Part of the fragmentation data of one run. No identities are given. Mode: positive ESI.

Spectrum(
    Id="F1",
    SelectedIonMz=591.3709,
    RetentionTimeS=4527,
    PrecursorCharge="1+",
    peakList=[(62.982, 0.01), (71.086, 0.01), (80.948, 0.05), (90.977, 0.10), (128.954, 0.01), (158.964, 0.06), (216.922, 0.01), (226.950, 0.05), (387.012, 0.02), (423.884, 0.01), (482.050, 0.01), (484.968, 0.01), (545.362, 0.05), (591.371, 1.00)]
)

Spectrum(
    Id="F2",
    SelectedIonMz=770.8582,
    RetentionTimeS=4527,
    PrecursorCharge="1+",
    peakList=[(80.948, 0.09), (90.977, 0.30), (158.964, 0.26), (184.073, 0.28), (216.923, 0.16), (226.952, 0.90), (307.136, 0.18), (443.128, 0.08), (454.720, 0.07), (468.739, 0.45), (480.755, 0.07), (481.757, 0.11), (482.754, 1.00), (483.756, 0.11), (495.773, 0.07), (496.770, 0.77), (497.768, 0.09), (498.750, 0.14), (516.759, 0.14), (530.775, 0.08), (558.808, 0.10), (572.821, 0.18)]
)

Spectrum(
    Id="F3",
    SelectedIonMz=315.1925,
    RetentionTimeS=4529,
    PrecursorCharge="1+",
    peakList=[(62.982, 0.05), (84.081, 0.04), (90.977, 0.03), (102.948, 0.06), (116.964, 0.06), (144.995, 0.06), (163.005, 0.08), (197.920, 0.03), (240.233, 0.04), (254.212, 1.00), (254.248, 0.52), (255.157, 0.06), (255.215, 0.08), (255.252, 0.04), (268.264, 0.04), (269.266, 0.36), (270.243, 0.08), (270.270, 0.05)]
)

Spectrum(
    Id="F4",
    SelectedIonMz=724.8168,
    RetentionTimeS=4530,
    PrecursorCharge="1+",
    peakList=[(80.948, 0.20), (90.977, 0.54), (158.965, 0.24), (216.923, 0.25), (226.952, 0.29), (454.722, 0.60), (468.738, 1.00), (482.755, 1.00), (484.736, 0.20), (502.745, 0.16), (504.778, 0.28), (505.752, 0.24), (519.767, 0.18), (541.770, 0.16), (542.701, 0.18), (544.790, 0.17), (548.674, 0.22), (549.812, 0.20), (556.719, 0.27), (562.691, 0.32), (576.711, 0.36), (590.723, 0.25)]
)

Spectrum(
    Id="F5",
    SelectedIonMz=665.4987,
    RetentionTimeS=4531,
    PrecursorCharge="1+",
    peakList=[(62.982, 0.03), (80.948, 0.06), (90.977, 0.15), (130.003, 0.18), (148.013, 1.00), (158.964, 0.09), (198.957, 0.07), (216.922, 0.05), (226.951, 0.11), (530.668, 0.03), (540.475, 0.60), (541.478, 0.10), (548.676, 0.09), (549.676, 0.03), (558.485, 0.77), (559.489, 0.11), (562.690, 0.04)]
)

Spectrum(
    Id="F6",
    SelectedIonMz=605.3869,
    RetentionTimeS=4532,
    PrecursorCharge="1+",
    peakList=[(57.070, 0.01), (80.948, 0.04), (82.945, 0.01), (90.977, 0.07), (128.953, 0.01), (158.964, 0.03), (196.865, 0.01), (198.955, 0.01), (206.894, 0.03), (216.922, 0.12), (218.922, 0.01), (226.951, 0.03), (423.883, 0.01), (605.387, 1.00)]
)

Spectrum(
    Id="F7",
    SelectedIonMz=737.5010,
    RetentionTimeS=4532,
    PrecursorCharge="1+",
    peakList=[(62.982, 0.01), (80.948, 0.05), (82.946, 0.01), (90.977, 0.16), (99.881, 0.01), (120.967, 0.02), (146.982, 0.02), (158.964, 0.08), (164.009, 0.02), (198.975, 0.02), (216.923, 0.04), (218.920, 0.01), (226.951, 0.11), (328.936, 0.01), (339.159, 0.01), (496.733, 0.02), (558.894, 0.01), (665.392, 0.01), (737.503, 1.00)]
)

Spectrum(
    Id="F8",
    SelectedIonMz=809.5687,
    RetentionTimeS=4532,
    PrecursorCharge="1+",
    peakList=[(62.982, 0.03), (71.086, 0.04), (80.948, 0.23), (86.097, 0.13), (90.977, 0.58), (146.982, 0.36), (158.964, 0.29), (164.008, 0.05), (179.032, 0.16), (184.073, 0.33), (216.922, 0.45), (218.920, 0.05), (226.951, 0.49), (244.071, 0.19), (287.088, 0.19), (294.083, 0.04), (307.234, 0.03), (403.486, 0.03), (626.512, 0.04), (735.530, 1.00), (736.535, 0.22), (779.557, 0.07)]
)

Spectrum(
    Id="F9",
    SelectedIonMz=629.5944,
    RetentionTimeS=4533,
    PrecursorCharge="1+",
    peakList=[(59.050, 0.02), (80.948, 0.19), (82.945, 0.03), (90.977, 0.50), (158.964, 0.24), (178.821, 0.02), (216.921, 0.17), (218.920, 0.04), (226.951, 0.29), (240.232, 0.95), (241.235, 0.04), (268.263, 1.00), (269.268, 0.04), (301.140, 0.24), (301.284, 0.32), (329.315, 0.27), (520.953, 0.03), (607.766, 0.02)]
)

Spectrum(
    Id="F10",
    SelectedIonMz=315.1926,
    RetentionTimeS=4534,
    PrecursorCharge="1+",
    peakList=[(62.982, 0.05), (84.081, 0.07), (90.977, 0.04), (102.948, 0.08), (116.964, 0.05), (132.959, 0.04), (144.995, 0.05), (163.006, 0.11), (197.920, 0.05), (209.892, 0.03), (218.190, 0.05), (220.883, 0.04), (240.232, 0.05), (254.212, 1.00), (254.248, 0.60), (255.157, 0.07), (255.214, 0.09), (268.264, 0.06), (269.267, 0.44), (270.242, 0.06), (270.271, 0.06), (308.809, 0.03)]
)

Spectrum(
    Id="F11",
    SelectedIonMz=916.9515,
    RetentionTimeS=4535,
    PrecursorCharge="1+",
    peakList=[(80.948, 0.20), (86.097, 0.08), (90.977, 0.82), (146.982, 0.08), (158.964, 0.52), (216.923, 0.39), (218.919, 0.11), (226.951, 1.00), (319.835, 0.08), (333.849, 0.07), (352.896, 0.07), (381.870, 0.31), (395.887, 0.82), (409.901, 0.46), (427.912, 0.08), (435.189, 0.07), (440.792, 0.11), (454.809, 0.20), (456.787, 0.10), (470.805, 0.09), (498.834, 0.10), (885.000, 0.07)]
)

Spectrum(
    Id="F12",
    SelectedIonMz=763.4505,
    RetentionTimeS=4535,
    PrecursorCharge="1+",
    peakList=[(57.071, 0.02), (80.949, 0.07), (82.946, 0.05), (90.977, 0.18), (120.966, 0.07), (146.982, 0.05), (158.964, 0.13), (164.008, 0.09), (176.993, 0.05), (198.974, 1.00), (199.978, 0.04), (216.923, 0.08), (216.985, 0.08), (218.919, 0.13), (226.952, 0.28), (299.196, 0.05), (435.189, 0.15), (487.243, 0.07), (509.225, 0.06), (621.483, 0.02), (622.489, 0.04), (763.446, 0.28)]
)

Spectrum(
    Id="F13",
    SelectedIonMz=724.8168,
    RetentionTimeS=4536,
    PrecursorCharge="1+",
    peakList=[(80.948, 0.17), (90.977, 0.46), (158.964, 0.24), (216.923, 0.15), (226.951, 0.26), (440.706, 0.17), (454.723, 0.49), (468.739, 1.00), (482.754, 0.78), (484.736, 0.16), (504.777, 0.30), (505.752, 0.16), (519.765, 0.19), (542.700, 0.17), (548.675, 0.14), (549.810, 0.15), (556.717, 0.27), (562.690, 0.23), (576.707, 0.38), (578.686, 0.15), (590.723, 0.24), (592.703, 0.15)]
)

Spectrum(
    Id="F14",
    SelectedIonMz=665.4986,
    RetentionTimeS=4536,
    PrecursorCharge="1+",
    peakList=[(80.948, 0.05), (90.977, 0.14), (101.972, 0.03), (130.003, 0.20), (148.013, 1.00), (158.964, 0.09), (198.957, 0.10), (216.923, 0.06), (226.952, 0.12), (530.667, 0.03), (540.474, 0.62), (541.478, 0.10), (548.676, 0.10), (558.485, 0.76), (559.489, 0.11), (562.691, 0.03)]
)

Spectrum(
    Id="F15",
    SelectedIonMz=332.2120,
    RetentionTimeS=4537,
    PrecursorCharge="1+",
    peakList=[(80.948, 0.01), (85.946, 0.01), (91.055, 0.01), (98.985, 0.03), (102.949, 0.01), (103.956, 0.01), (119.951, 0.01), (130.980, 0.01), (131.987, 0.01), (132.959, 0.01), (144.959, 0.01), (240.269, 0.01), (268.263, 0.03), (269.267, 0.07), (270.270, 0.29), (271.272, 0.03), (272.222, 0.01), (321.905, 0.01), (322.902, 0.02), (332.212, 1.00)]
)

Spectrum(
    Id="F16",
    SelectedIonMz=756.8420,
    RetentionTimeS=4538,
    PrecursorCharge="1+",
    peakList=[(53.030, 0.05), (62.983, 0.08), (80.948, 0.33), (81.071, 0.05), (82.945, 0.07), (90.977, 1.00), (92.939, 0.05), (111.118, 0.06), (158.964, 0.50), (169.994, 0.06), (184.074, 0.62), (198.975, 0.08), (216.923, 0.38), (218.920, 0.09), (226.951, 0.66), (383.760, 0.06), (427.212, 0.06), (452.103, 0.05), (622.963, 0.06), (677.478, 0.06), (688.483, 0.79), (689.484, 0.13)]
)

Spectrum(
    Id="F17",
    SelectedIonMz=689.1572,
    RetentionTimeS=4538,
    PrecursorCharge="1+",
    peakList=[(59.050, 0.06), (62.982, 0.05), (80.948, 0.30), (82.945, 0.08), (90.977, 1.00), (128.044, 0.05), (158.964, 0.48), (169.996, 0.22), (198.957, 0.06), (213.942, 0.06), (216.922, 0.41), (218.920, 0.10), (226.951, 0.59), (365.343, 0.05), (427.211, 0.05), (491.398, 0.05), (528.922, 0.05), (547.475, 0.06), (689.157, 0.81)]
)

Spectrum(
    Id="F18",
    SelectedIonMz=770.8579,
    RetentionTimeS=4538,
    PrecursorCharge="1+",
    peakList=[(66.969, 0.09), (80.948, 0.07), (90.977, 0.25), (158.964, 0.26), (184.073, 0.27), (216.923, 0.16), (226.952, 0.85), (307.135, 0.17), (443.127, 0.09), (454.723, 0.11), (468.738, 0.42), (480.753, 0.06), (481.758, 0.10), (482.754, 1.00), (483.755, 0.10), (496.770, 0.71), (497.769, 0.09), (498.750, 0.11), (516.760, 0.13), (530.772, 0.06), (558.805, 0.07), (572.821, 0.15)]
)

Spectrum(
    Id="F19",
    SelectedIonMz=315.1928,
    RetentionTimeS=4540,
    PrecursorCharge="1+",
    peakList=[(62.982, 0.06), (70.066, 0.04), (84.081, 0.03), (90.977, 0.04), (102.949, 0.06), (116.964, 0.04), (131.987, 0.03), (144.995, 0.06), (163.006, 0.08), (197.920, 0.03), (218.191, 0.04), (220.884, 0.04), (240.232, 0.06), (254.212, 1.00), (254.248, 0.55), (255.157, 0.04), (255.215, 0.07), (255.251, 0.04), (268.264, 0.03), (269.267, 0.34), (270.242, 0.06), (270.271, 0.05)]
)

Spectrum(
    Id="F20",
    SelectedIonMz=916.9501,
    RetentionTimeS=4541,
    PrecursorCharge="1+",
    peakList=[(80.948, 0.20), (82.946, 0.08), (90.977, 0.74), (146.981, 0.15), (158.964, 0.46), (198.974, 0.06), (216.923, 0.27), (226.951, 1.00), (319.833, 0.07), (337.844, 0.17), (351.861, 0.09), (364.871, 0.06), (381.870, 0.31), (395.885, 0.63), (396.889, 0.06), (409.902, 0.43), (413.898, 0.06), (440.793, 0.06), (456.786, 0.07), (498.830, 0.09), (512.852, 0.10), (626.701, 0.06)]
)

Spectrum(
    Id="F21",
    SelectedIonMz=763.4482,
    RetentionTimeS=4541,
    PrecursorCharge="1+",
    peakList=[(80.948, 0.06), (82.946, 0.03), (90.977, 0.16), (120.966, 0.09), (146.982, 0.06), (158.964, 0.10), (164.008, 0.10), (176.992, 0.06), (198.974, 1.00), (199.978, 0.04), (216.922, 0.07), (216.985, 0.06), (218.920, 0.12), (226.951, 0.25), (299.196, 0.06), (354.899, 0.02), (435.189, 0.16), (487.242, 0.07), (509.226, 0.07), (621.485, 0.05), (622.487, 0.04), (763.442, 0.27)]
)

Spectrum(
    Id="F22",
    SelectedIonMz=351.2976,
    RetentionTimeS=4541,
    peakList=[(82.027, 0.02), (139.015, 0.10), (196.974, 0.02), (272.983, 0.05), (274.979, 0.13), (290.245, 1.00), (291.249, 0.08), (292.260, 0.04), (336.275, 0.04), (340.912, 0.03), (351.297, 0.14)]
)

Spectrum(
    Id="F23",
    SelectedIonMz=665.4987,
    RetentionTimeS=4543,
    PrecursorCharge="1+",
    peakList=[(67.076, 0.05), (80.948, 0.05), (90.977, 0.14), (130.003, 0.21), (148.013, 1.00), (158.964, 0.07), (198.957, 0.09), (216.923, 0.04), (226.951, 0.12), (530.667, 0.03), (540.475, 0.53), (541.478, 0.08), (548.677, 0.07), (549.675, 0.03), (558.486, 0.81), (559.489, 0.11), (562.690, 0.04)]
)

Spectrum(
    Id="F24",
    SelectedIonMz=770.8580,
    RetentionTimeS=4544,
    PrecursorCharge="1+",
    peakList=[(80.948, 0.09), (90.977, 0.24), (158.964, 0.25), (184.073, 0.19), (216.923, 0.13), (226.952, 0.88), (307.135, 0.16), (443.130, 0.12), (454.722, 0.09), (468.738, 0.39), (480.757, 0.07), (481.757, 0.10), (482.754, 1.00), (483.753, 0.08), (495.776, 0.08), (496.770, 0.75), (497.769, 0.08), (498.747, 0.12), (510.786, 0.11), (516.762, 0.11), (558.806, 0.08), (572.824, 0.17)]
)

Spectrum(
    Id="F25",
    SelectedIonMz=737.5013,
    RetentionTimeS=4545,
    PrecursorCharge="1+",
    peakList=[(62.982, 0.01), (66.967, 0.07), (69.916, 0.01), (80.948, 0.06), (82.945, 0.01), (86.097, 0.01), (90.977, 0.15), (118.923, 0.01), (158.964, 0.11), (164.009, 0.01), (198.958, 0.02), (198.975, 0.04), (216.923, 0.05), (218.920, 0.01), (226.951, 0.10), (263.029, 0.01), (339.158, 0.02), (496.731, 0.01), (502.149, 0.01), (532.469, 0.01), (560.705, 0.01), (737.503, 1.00)]
)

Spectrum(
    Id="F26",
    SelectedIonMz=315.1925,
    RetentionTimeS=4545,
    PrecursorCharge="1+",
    peakList=[(62.982, 0.05), (70.066, 0.04), (84.081, 0.05), (90.977, 0.05), (102.949, 0.06), (116.964, 0.04), (144.995, 0.06), (163.005, 0.06), (197.920, 0.04), (240.232, 0.06), (254.212, 1.00), (254.248, 0.52), (255.157, 0.05), (255.215, 0.06), (255.251, 0.05), (268.264, 0.04), (269.267, 0.36), (270.243, 0.08), (270.271, 0.04), (308.809, 0.03)]
)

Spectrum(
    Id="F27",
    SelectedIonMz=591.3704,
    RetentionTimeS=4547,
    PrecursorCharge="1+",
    peakList=[(58.949, 0.01), (80.948, 0.06), (82.945, 0.01), (90.977, 0.15), (97.111, 0.01), (107.084, 0.01), (158.964, 0.05), (194.906, 0.01), (216.922, 0.04), (222.746, 0.01), (226.951, 0.03), (294.956, 0.01), (339.219, 0.01), (353.263, 0.01), (405.873, 0.01), (473.821, 0.01), (491.275, 0.01), (545.362, 0.04), (591.370, 1.00)]
)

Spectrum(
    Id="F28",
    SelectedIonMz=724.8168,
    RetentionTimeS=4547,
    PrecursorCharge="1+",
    peakList=[(66.993, 0.16), (80.949, 0.24), (90.977, 0.51), (158.964, 0.25), (216.924, 0.18), (226.952, 0.35), (440.707, 0.18), (454.723, 0.52), (468.739, 0.96), (482.754, 1.00), (502.742, 0.16), (504.780, 0.30), (505.743, 0.22), (519.767, 0.18), (542.699, 0.18), (544.790, 0.20), (549.812, 0.16), (556.716, 0.19), (562.691, 0.33), (576.708, 0.41), (578.684, 0.17), (590.724, 0.25)]
)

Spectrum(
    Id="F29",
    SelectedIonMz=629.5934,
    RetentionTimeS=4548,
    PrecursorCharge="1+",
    peakList=[(59.050, 0.03), (69.070, 0.03), (80.948, 0.18), (82.945, 0.04), (90.977, 0.48), (138.925, 0.02), (158.964, 0.25), (216.923, 0.16), (218.919, 0.03), (226.951, 0.26), (230.940, 0.04), (240.232, 1.00), (241.236, 0.04), (268.263, 0.93), (269.266, 0.04), (290.245, 0.03), (301.140, 0.21), (301.284, 0.25), (329.316, 0.27), (546.678, 0.02)]
)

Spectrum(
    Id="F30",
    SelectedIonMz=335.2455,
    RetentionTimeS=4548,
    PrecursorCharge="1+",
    peakList=[(62.983, 0.19), (80.948, 0.16), (82.945, 0.06), (90.977, 0.17), (102.949, 0.08), (103.956, 0.07), (131.987, 0.07), (144.959, 0.07), (201.864, 0.10), (219.876, 0.17), (220.884, 0.06), (236.878, 0.08), (238.216, 0.67), (253.880, 0.09), (254.888, 0.09), (274.193, 1.00), (275.196, 0.06), (303.141, 0.32), (308.807, 0.11), (309.816, 0.06), (320.905, 0.06), (324.899, 0.08)]
)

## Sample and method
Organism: Bathymodiolus childressi
Acquired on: Q Exactive
Preparation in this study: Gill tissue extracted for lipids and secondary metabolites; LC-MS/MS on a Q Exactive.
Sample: material: gill tissue
Project: Bathymodiolus comp
Keywords: metabolomics
